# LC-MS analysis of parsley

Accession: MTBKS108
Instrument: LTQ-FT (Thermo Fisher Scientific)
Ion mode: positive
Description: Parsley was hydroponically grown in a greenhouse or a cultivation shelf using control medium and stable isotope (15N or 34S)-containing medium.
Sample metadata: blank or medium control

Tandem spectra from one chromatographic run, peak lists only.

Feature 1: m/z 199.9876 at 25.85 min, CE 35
158.882 100

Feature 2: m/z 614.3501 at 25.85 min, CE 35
245.074 11
488.139 23
549.962 19
552.018 21
558.077 11
561.423 35
567.969 16
569.960 18
584.086 14
586.932 10
595.176 5
595.957 100
597.002 68
599.480 36
607.452 31

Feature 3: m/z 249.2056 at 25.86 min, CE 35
100.939 10
114.965 25
116.926 11
122.905 2
173.009 100
175.170 8
193.130 5
202.942 3
207.050 2
207.973 7
220.914 2
231.081 18

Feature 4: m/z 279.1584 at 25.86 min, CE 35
148.991 26
155.034 2
166.996 18
201.216 6
204.902 100
223.034 4
235.077 3
237.789 61
250.868 5
255.729 7
260.159 3
261.000 16
263.924 2

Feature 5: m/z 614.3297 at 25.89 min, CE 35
551.781 50
578.600 97
584.885 72
595.967 100

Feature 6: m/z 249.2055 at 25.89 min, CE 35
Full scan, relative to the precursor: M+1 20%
101.016 6
114.857 31
116.979 11
159.011 3
161.175 4
172.985 100
175.014 10
190.981 3
193.139 11
203.147 3
204.790 4
207.767 9
208.989 5
220.982 6
230.956 16
233.061 3

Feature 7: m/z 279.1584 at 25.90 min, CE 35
149.054 35
166.996 27
201.167 4
205.040 100
206.943 2
221.220 2
233.113 3
237.143 9
237.923 45
260.803 19
263.916 2

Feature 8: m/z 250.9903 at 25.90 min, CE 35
117.003 7
135.966 8
153.083 5
173.160 4
174.148 5
175.043 23
180.191 5
181.058 3
195.203 5
207.124 4
208.950 68
209.902 77
222.998 7
226.888 18
227.957 15
232.967 100
234.957 29
236.008 10

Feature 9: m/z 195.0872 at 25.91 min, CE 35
89.077 3
109.930 5
133.036 4
137.975 100
149.129 2
151.120 4
153.996 3
176.925 27

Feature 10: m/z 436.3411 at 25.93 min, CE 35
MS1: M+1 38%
278.939 2
389.871 2
391.070 100
394.709 7
417.964 6

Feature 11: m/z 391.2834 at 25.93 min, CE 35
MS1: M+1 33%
148.981 100
150.033 32
166.893 21
168.096 15
258.907 2
260.953 5
278.805 5
280.031 15
303.238 5
345.882 4
346.998 9
350.958 21
351.989 5
370.024 2
374.041 5
376.930 11
382.896 5

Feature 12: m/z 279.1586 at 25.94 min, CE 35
148.962 41
166.976 49
200.983 5
220.170 2
235.935 2
238.009 100
243.264 3
251.259 4
254.812 4
255.741 5
260.949 30
264.294 4

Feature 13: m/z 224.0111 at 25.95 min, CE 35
125.905 9
151.978 17
152.898 12
165.130 4
177.041 3
177.920 4
179.007 6
179.897 8
182.865 100
187.037 3
200.981 14
203.916 3
205.085 11
205.978 9
207.052 38
208.110 32
209.114 6
209.954 5

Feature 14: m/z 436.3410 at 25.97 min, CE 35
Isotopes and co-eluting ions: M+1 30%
148.959 7
391.054 100
394.781 8
418.148 5
418.834 3

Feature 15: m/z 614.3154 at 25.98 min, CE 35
353.330 25
405.191 18
502.581 40
552.747 32
567.841 100
570.781 49
572.953 52
578.617 14
587.780 50
589.500 37
595.375 42
596.198 33
599.835 7
608.938 17
612.661 15

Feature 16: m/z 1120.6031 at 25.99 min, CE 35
543.508 100
766.253 18
778.268 18
878.217 73
1048.117 24
1073.999 6

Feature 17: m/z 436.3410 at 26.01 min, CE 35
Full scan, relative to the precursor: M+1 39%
148.969 9
227.146 2
260.326 4
278.896 2
390.962 100
394.960 3
417.894 4
418.832 2

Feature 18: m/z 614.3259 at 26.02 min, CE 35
515.941 11
538.145 36
544.724 10
550.416 32
570.953 23
576.964 50
584.945 18
586.200 100
588.867 20
594.920 98
595.710 57
596.750 74
597.414 22

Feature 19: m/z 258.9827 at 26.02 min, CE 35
215.195 2
218.011 100
241.020 6

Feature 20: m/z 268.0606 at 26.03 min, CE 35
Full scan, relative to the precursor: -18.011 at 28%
120.992 2
212.053 100
225.274 4
226.928 26
239.301 3
245.059 3
247.957 5
250.069 22
252.107 11

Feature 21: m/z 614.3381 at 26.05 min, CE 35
357.160 16
480.006 13
517.978 16
550.298 16
568.105 41
569.186 13
571.023 15
579.063 79
585.194 63
593.934 19
595.958 100
596.801 5
606.250 35

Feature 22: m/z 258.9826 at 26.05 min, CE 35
217.923 100
241.060 8

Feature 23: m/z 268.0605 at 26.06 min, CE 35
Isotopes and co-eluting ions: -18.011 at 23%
95.058 3
181.948 3
185.109 2
195.930 4
212.073 100
212.842 3
217.125 3
223.173 2
224.844 4
226.868 38
240.093 5
244.943 3
250.066 29
252.156 11
253.049 3

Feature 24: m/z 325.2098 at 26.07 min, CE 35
212.087 3
213.036 3
268.145 54
269.153 100
307.056 2

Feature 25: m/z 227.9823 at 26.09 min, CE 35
186.930 100
210.054 6

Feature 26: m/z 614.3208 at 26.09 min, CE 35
392.040 13
408.117 21
496.498 21
543.828 12
555.671 7
559.933 30
567.886 34
569.198 30
573.030 24
576.694 8
586.808 35
596.025 27
597.033 100
598.361 12

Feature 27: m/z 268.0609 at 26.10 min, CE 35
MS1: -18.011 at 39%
212.041 100
226.884 18
240.097 3
244.919 4
250.015 16
252.309 4

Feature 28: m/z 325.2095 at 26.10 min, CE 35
212.182 2
213.066 3
268.130 48
269.185 100
283.768 2

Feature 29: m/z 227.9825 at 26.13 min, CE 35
186.907 100
210.081 2

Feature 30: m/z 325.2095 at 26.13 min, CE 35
212.193 2
268.153 45
269.245 100
307.078 3

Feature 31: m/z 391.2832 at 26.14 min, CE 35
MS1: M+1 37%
120.973 3
148.958 100
149.989 29
167.000 26
184.076 4
261.175 9
263.129 5
303.020 2
346.150 10
346.987 4
351.007 18
365.061 4
366.825 8
369.142 6
371.418 9
373.959 24
375.172 4

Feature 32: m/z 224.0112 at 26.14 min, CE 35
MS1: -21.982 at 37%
144.899 2
152.039 15
153.052 26
165.119 3
167.210 3
168.072 3
177.131 3
179.036 3
180.066 5
181.196 2
182.834 100
195.077 4
195.962 3
200.950 9
203.971 4
206.066 14
207.135 36
208.036 55

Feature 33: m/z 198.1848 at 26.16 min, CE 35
69.029 56
72.062 23
80.952 52
82.997 100
86.004 25
92.960 49
95.057 55
96.905 98
100.023 32
107.089 67
111.117 28
114.013 39
121.087 55
125.098 19
128.029 24
156.071 20
156.901 64
180.183 43

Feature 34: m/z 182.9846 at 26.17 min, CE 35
141.973 100

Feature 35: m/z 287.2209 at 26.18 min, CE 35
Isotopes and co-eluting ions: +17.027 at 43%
98.960 10
125.055 22
187.207 28
203.875 12
223.047 8
224.969 17
229.066 9
231.034 9
240.991 14
244.962 16
245.872 100
246.864 11
251.194 9
259.058 9
269.260 93
270.028 34
270.984 47
272.137 17

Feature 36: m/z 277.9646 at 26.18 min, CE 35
159.076 3
161.091 2
177.007 2
221.258 2
231.216 5
235.129 100
236.194 22
236.992 49
247.009 2
254.127 2
259.120 6
260.044 8
260.931 4

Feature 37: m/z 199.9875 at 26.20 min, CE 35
158.948 100

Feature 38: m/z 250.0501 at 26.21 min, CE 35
173.051 7
180.039 2
193.050 3
208.927 100
210.995 2
226.850 22
229.233 2
231.757 5
233.921 7

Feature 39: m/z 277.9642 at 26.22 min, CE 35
189.079 3
203.063 3
205.879 2
230.919 2
232.199 4
235.185 100
237.028 55
249.149 2
259.875 14
263.215 2

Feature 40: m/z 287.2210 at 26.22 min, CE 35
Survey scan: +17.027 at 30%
99.122 14
111.121 8
148.862 12
183.192 12
187.103 23
199.136 12
203.184 15
213.112 8
225.130 23
242.965 8
245.024 22
246.043 100
250.970 19
269.311 84
270.037 28
271.046 35
272.748 8
277.257 16

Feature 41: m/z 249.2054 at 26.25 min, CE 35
100.874 4
115.015 19
117.042 8
133.001 2
173.023 100
175.046 7
185.142 2
193.003 3
203.068 5
208.012 3
208.958 2
220.812 2
230.974 16
240.940 3

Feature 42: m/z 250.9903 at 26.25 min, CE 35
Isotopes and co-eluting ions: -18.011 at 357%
117.051 8
147.122 2
174.894 25
180.124 12
195.252 3
205.112 4
207.189 5
208.874 49
210.039 58
215.138 2
223.040 6
226.862 19
227.960 21
232.102 2
232.975 100
233.960 2
235.000 22
236.006 3

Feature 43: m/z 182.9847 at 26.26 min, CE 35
141.882 100

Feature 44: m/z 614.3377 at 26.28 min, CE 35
284.235 38
344.258 17
531.863 11
534.876 11
541.402 100
553.287 19
567.813 35
595.329 79
596.007 62
601.008 63

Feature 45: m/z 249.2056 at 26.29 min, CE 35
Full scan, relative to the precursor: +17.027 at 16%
101.056 3
114.865 25
116.990 10
133.125 3
161.165 2
173.001 100
174.930 8
193.075 5
203.131 4
208.027 7
221.044 2
231.047 14

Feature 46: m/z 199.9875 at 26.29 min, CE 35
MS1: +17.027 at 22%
158.884 100
182.054 3

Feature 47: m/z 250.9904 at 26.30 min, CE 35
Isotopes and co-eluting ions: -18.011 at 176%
117.140 6
136.101 5
151.036 3
174.184 7
175.014 20
180.090 12
180.824 4
195.036 6
207.077 4
208.920 40
210.075 51
215.210 3
222.802 4
226.907 14
227.830 13
233.026 100
234.836 23
235.908 8

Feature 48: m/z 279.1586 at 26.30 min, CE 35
149.059 35
166.990 19
201.156 3
205.002 100
221.144 3
233.034 3
237.829 61
255.192 3
255.985 4
261.006 17
262.851 2

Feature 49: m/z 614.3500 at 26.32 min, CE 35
275.844 100
351.371 44
468.131 25
520.661 83
526.855 25
533.990 32
538.582 35
540.654 23
564.071 85
568.234 30
569.949 29
572.968 44
579.145 25
585.510 22
594.784 23
595.443 17
596.393 40

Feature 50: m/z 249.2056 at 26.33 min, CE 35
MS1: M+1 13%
101.053 11
115.004 34
116.959 11
133.110 5
173.065 100
174.978 12
191.125 3
193.024 7
203.208 4
205.064 3
207.139 3
207.991 9
208.941 5
221.118 4
223.089 3
231.050 26

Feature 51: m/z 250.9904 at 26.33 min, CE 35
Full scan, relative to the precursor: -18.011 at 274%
99.012 3
123.113 6
135.024 4
175.104 19
179.995 6
181.035 7
205.163 3
207.106 3
209.001 48
210.059 62
210.921 5
218.866 3
226.764 18
227.824 16
232.995 100
233.976 5
235.028 23
235.978 6

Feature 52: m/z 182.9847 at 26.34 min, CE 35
141.890 100

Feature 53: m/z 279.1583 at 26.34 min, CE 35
149.081 26
167.025 16
201.005 6
204.810 100
235.023 3
237.801 59
243.078 4
256.046 3
260.916 19
264.059 2

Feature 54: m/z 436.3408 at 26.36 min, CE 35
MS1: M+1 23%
391.007 100
394.798 6
417.799 2

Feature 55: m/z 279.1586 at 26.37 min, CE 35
149.026 42
166.965 24
201.236 2
204.791 100
221.140 6
223.088 3
233.074 2
234.898 2
237.867 58
260.919 20
263.199 3

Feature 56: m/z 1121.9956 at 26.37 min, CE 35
566.178 4
666.114 6
679.206 5
686.981 6
694.927 5
766.065 13
778.219 20
779.071 8
790.283 14
870.272 7
878.121 40
879.111 9
890.073 57
891.120 15
970.125 9
990.171 100
991.179 17
1111.847 5

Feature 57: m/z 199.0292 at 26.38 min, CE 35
68.961 44
72.050 14
79.024 21
81.080 34
83.057 79
92.933 32
95.081 47
96.983 69
99.965 31
106.991 46
110.942 60
114.065 20
121.072 52
125.119 19
128.048 23
157.981 100
180.084 16
181.145 30

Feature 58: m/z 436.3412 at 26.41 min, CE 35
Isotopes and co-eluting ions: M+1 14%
278.976 3
346.840 2
390.985 100
395.030 4
406.138 3
417.904 5

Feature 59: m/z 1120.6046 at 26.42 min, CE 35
565.980 54
665.916 20
790.295 19
878.230 100
988.333 13
990.089 72

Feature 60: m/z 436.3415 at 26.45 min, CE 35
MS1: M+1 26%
148.924 4
288.200 3
391.215 100
393.411 2
394.741 3
407.852 3
417.968 6
418.809 4

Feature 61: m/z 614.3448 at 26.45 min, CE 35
444.151 17
524.698 44
568.587 100
571.040 40
577.800 10
584.994 33
595.740 33
597.708 20
607.174 53
611.961 30

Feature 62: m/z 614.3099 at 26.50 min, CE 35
285.778 11
554.828 8
556.941 27
568.090 14
570.363 21
572.732 36
573.993 64
586.656 8
587.505 57
588.698 26
590.349 14
593.704 12
595.944 100
596.851 68
605.024 7

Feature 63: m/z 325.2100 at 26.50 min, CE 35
212.133 3
213.109 3
268.251 52
269.206 100
307.032 4

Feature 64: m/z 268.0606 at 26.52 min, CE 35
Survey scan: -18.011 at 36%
109.060 2
156.146 2
184.215 4
189.091 3
212.132 100
226.937 14
244.898 5
250.032 19
252.149 8

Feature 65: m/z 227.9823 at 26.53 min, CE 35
186.965 100
210.031 4

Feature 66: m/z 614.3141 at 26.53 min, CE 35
410.182 32
501.559 62
514.884 27
538.604 16
572.580 46
594.417 61
595.749 100
597.132 73
598.786 16

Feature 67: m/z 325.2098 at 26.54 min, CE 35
212.080 2
213.057 2
268.169 66
269.247 100
306.905 3

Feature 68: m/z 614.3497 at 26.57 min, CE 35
286.864 23
308.292 10
403.466 25
463.150 24
500.804 41
508.944 53
542.845 26
550.895 24
552.097 17
553.041 47
558.634 20
563.941 66
586.358 37
588.523 12
589.712 9
591.017 25
595.626 100
598.726 36

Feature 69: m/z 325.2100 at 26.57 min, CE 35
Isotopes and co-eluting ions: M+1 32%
212.051 4
213.209 2
268.133 60
269.177 100

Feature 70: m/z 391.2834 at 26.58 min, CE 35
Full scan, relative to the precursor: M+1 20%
121.088 8
148.993 100
150.064 40
167.008 35
167.974 22
254.130 6
278.997 19
279.961 20
303.719 9
346.224 4
346.987 13
350.901 48
363.970 7
373.929 13
374.921 10

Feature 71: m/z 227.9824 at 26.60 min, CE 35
186.970 100
210.147 5
212.226 2

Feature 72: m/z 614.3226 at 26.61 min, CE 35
409.193 18
485.991 22
497.133 11
530.397 11
544.950 21
558.850 28
567.871 30
568.854 51
569.912 38
572.773 55
574.706 53
575.960 15
576.753 100
584.422 20
592.056 24
595.605 76
597.240 84
598.834 45

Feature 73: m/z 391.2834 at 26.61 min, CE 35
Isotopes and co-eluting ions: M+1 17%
149.082 100
150.038 29
167.023 18
167.934 8
259.903 9
263.234 4
278.970 19
279.912 36
316.322 8
345.948 8
347.312 5
349.058 7
350.903 32
364.842 5
368.946 4
370.100 4
371.678 15
374.071 17

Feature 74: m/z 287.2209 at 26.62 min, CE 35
110.976 9
123.110 7
125.096 9
160.992 9
175.797 11
179.157 8
187.190 6
189.072 7
199.048 19
222.748 7
224.922 27
227.163 18
245.982 100
258.217 6
269.248 96
271.170 45
272.128 13
273.028 7
